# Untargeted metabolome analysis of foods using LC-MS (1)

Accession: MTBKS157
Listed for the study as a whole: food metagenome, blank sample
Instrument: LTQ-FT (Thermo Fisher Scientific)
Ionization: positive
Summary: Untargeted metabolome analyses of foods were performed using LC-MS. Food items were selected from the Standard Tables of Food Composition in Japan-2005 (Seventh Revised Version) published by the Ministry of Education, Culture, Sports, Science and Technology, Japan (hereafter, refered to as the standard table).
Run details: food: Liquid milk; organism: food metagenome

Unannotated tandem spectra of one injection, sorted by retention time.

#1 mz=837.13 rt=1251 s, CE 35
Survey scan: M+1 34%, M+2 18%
{610.9781, 100}

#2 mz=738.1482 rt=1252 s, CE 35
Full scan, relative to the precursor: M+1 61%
{619.0122, 100} {679.2298, 55} {516.4706, 50} {457.1819, 33} {648.9738, 33} {577.1605, 19} {397.2198, 14}

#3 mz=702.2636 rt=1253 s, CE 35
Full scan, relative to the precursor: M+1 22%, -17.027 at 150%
{414.0760, 100} {257.3507, 65}

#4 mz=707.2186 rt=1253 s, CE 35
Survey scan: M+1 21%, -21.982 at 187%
{366.1536, 100} {365.1823, 74}

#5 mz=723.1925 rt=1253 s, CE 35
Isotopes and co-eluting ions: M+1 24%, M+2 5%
{381.0107, 100} {267.6331, 73}

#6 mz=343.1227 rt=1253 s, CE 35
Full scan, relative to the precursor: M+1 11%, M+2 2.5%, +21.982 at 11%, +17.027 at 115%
{325.9675, 100} {162.8073, 15} {327.0870, 13} {181.0421, 7} {181.9346, 5} {308.0001, 5}

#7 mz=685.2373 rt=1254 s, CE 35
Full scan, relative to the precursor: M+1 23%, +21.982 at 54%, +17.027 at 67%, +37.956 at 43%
{536.2646, 100} {669.0037, 77} {345.0667, 60} {374.6376, 39}

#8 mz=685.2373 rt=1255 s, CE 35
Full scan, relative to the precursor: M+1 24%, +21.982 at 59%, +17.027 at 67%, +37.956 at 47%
{491.5813, 100} {666.7945, 97} {636.9715, 45} {306.9539, 29}

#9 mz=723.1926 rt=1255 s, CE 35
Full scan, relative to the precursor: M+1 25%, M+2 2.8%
{565.7728, 100} {428.0393, 77}

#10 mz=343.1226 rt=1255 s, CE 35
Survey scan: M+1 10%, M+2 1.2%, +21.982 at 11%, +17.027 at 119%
{326.1773, 100} {320.6184, 24} {325.1031, 19} {321.9086, 15}

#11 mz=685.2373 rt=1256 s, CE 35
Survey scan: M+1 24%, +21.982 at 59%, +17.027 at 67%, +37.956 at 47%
{589.2128, 100} {459.1290, 43} {234.2215, 29} {324.7716, 24}

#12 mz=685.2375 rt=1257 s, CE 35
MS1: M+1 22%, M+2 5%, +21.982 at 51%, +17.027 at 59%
{343.1035, 100} {667.0829, 47} {384.2945, 44} {635.9050, 42} {504.6765, 37} {648.8590, 37} {429.3691, 32} {342.3117, 27} {307.1917, 14} {205.1251, 12} {325.2658, 11}

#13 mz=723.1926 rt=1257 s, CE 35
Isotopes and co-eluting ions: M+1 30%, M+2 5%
{382.0770, 100} {694.1602, 19} {688.0648, 13}

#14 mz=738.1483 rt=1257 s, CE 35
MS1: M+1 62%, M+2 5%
{456.1467, 100} {619.1753, 25} {678.9326, 25} {720.0869, 18} {438.2497, 17} {617.9700, 10}

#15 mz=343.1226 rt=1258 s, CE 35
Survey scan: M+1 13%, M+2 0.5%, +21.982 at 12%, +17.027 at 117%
{325.7938, 100} {327.2186, 32} {289.9611, 25} {202.2290, 19} {164.1212, 12} {286.1511, 12}

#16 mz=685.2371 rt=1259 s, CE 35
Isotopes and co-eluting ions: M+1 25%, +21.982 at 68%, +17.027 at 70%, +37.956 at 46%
{649.0735, 100} {587.4016, 45}

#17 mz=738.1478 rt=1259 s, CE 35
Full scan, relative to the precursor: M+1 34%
{456.0607, 100} {486.2364, 18} {630.4535, 17} {678.0202, 16} {566.7025, 16} {619.2141, 14} {438.3194, 12} {719.8934, 9}

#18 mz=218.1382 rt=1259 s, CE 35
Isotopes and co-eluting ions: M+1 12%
{159.0116, 100} {84.8875, 35}

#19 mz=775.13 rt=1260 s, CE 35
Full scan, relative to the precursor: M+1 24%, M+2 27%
{739.1072, 100} {710.6223, 15} {743.1173, 14} {519.1929, 9} {628.7275, 7} {496.6002, 6} {433.3073, 6} {536.3063, 5}

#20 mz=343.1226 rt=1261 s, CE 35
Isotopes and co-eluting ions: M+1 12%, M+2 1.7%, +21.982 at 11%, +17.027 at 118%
{324.8719, 100} {325.6588, 30} {162.8358, 19}

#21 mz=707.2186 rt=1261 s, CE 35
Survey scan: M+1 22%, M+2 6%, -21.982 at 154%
{365.2277, 100}

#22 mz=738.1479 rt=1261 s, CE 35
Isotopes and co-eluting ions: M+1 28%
{456.1962, 100} {654.9253, 87} {438.2340, 15} {379.1326, 6}

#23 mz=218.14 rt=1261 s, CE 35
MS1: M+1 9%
{159.0397, 100} {84.9437, 36} {144.0011, 6}

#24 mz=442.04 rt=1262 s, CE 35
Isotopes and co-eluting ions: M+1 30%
{396.0448, 100} {331.8945, 6} {359.9693, 5} {381.1483, 5} {234.0368, 5} {378.2695, 5} {313.8408, 5}

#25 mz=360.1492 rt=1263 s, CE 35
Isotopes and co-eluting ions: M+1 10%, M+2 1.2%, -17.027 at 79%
{342.9796, 100} {324.8161, 7}

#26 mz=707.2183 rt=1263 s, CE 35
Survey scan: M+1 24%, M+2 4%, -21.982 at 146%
{365.2220, 100}

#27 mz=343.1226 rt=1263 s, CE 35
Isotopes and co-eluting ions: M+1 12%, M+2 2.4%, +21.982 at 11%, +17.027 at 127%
{324.9792, 100} {162.8793, 18} {324.2253, 16} {271.1316, 5}

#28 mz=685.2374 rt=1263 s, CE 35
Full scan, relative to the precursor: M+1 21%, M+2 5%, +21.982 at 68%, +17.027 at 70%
{353.7076, 100}

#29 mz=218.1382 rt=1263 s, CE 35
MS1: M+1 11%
{159.0331, 100} {84.9096, 42}

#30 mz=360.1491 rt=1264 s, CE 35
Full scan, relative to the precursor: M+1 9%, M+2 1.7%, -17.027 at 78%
{342.9750, 100} {324.9178, 22}
